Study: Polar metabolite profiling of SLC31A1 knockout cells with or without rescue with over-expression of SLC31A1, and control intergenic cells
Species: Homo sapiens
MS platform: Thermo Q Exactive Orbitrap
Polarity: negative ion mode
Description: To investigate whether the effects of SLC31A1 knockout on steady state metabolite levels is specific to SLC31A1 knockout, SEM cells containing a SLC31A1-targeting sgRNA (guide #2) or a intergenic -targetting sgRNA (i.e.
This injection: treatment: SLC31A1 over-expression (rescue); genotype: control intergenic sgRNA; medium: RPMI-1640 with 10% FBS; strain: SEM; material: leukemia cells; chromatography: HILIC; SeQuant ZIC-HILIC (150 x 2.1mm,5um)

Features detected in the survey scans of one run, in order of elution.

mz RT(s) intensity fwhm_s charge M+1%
102.056 486 4.4e5 18 - -
127.004 486 3.6e5 18 - -
191.039 486 3.5e5 30 - -
561.987 486 3.3e5 14 - -
341.976 486 2.7e5 13 - -
263.041 486 2.7e5 16 - -
286.919 488 3.2e6 64 - -
229.986 488 1.7e6 3 - -
288.918 488 1.5e6 62 - -
172.958 488 1.3e6 78 - -
259.977 488 1.2e6 3 - -
275.022 488 6.4e5 4 - -
229.959 488 6.0e5 22 - -
80.012 488 3.9e5 67 - -
274.000 488 3.3e5 4 - -
275.979 488 3.2e5 3 - -
96.985 488 3.1e5 45 - -
198.954 489 4.0e5 34 - -
179.056 489 3.9e5 80 - -
383.114 489 3.0e5 11 - -
125.007 489 2.6e5 40 - -
106.996 491 3.0e6 10 - -
351.074 491 9.9e5 8 1 12
111.020 491 9.1e5 26 - -
402.991 491 5.8e5 16 1 12
236.988 491 5.7e5 22 - -
364.070 491 2.6e5 14 1 31
593.960 493 9.3e5 16 1 31
362.054 493 7.6e5 12 - -
148.994 493 4.2e5 5 - -
336.074 493 4.1e5 11 - -
187.025 493 3.8e5 26 - -
234.062 493 3.5e5 22 - -
343.980 493 3.0e5 10 - -
266.002 493 2.9e5 13 - -
378.049 493 2.8e5 11 - -
344.976 496 1.3e6 11 1 11
362.986 496 7.2e5 11 - -
394.080 496 5.0e5 11 - -
461.904 496 3.7e5 38 - -
440.964 496 2.9e5 12 1 29
243.062 496 2.7e5 10 - -
395.063 496 2.7e5 11 - -
335.064 496 2.6e5 6 - -
88.004 497 2.2e6 14 - -
154.014 497 2.1e6 38 1 8
349.014 497 1.2e6 12 1 16
204.051 497 1.2e6 42 - -
275.022 497 6.0e5 8 - -
328.014 497 5.9e5 11 - -
148.994 497 5.5e5 6 - -
154.947 497 4.4e5 73 - -
110.025 497 3.4e5 38 - -
163.113 497 3.4e5 77 - -
288.055 497 3.0e5 26 - -
163.017 497 2.9e5 11 - -
333.027 499 7.9e5 8 - -
106.996 499 2.6e6 18 - -
114.056 499 2.1e6 16 1 7
304.036 499 1.5e6 16 - -
323.043 499 1.5e6 13 - -
337.048 499 1.2e6 14 1 13
222.062 499 1.2e6 10 - -
272.022 499 7.7e5 16 - -
201.041 499 7.6e5 26 - -
366.087 499 4.7e5 11 1 19
319.028 499 4.6e5 16 1 27
189.021 499 4.2e5 16 - -
164.039 499 4.1e5 13 - -
261.042 499 3.8e5 14 - -
170.052 499 3.3e5 13 - -
322.047 500 3.5e5 17 - -
332.043 501 9.9e5 20 1 16
335.073 501 5.1e5 10 - -
365.084 502 1.9e6 10 - -
372.073 502 1.3e6 10 - -
123.902 502 1.1e6 11 - -
306.036 502 6.3e5 14 - -
353.090 502 4.9e5 10 - -
343.059 502 2.6e5 8 - -
411.097 503 3.8e5 7 - -
344.078 504 1.5e6 8 - -
167.021 504 1.2e6 13 - -
181.072 504 9.9e5 13 - -
109.041 504 7.7e5 13 - -
157.062 504 6.6e5 11 - -
374.089 504 5.0e5 6 - -
307.067 504 4.5e5 5 - -
299.880 504 4.3e5 8 - -
325.095 504 2.9e5 10 - -
387.067 504 2.8e5 9 - -
295.885 505 2.5e6 9 1 10
375.085 505 1.9e6 5 1 13
367.099 505 3.0e5 10 - -
347.042 505 2.6e5 5 - -
211.001 507 1.1e6 13 - -
279.066 507 6.9e5 4 - -
274.038 507 3.0e5 10 - -
338.078 509 2.5e6 13 - -
165.035 509 9.2e5 6 - -
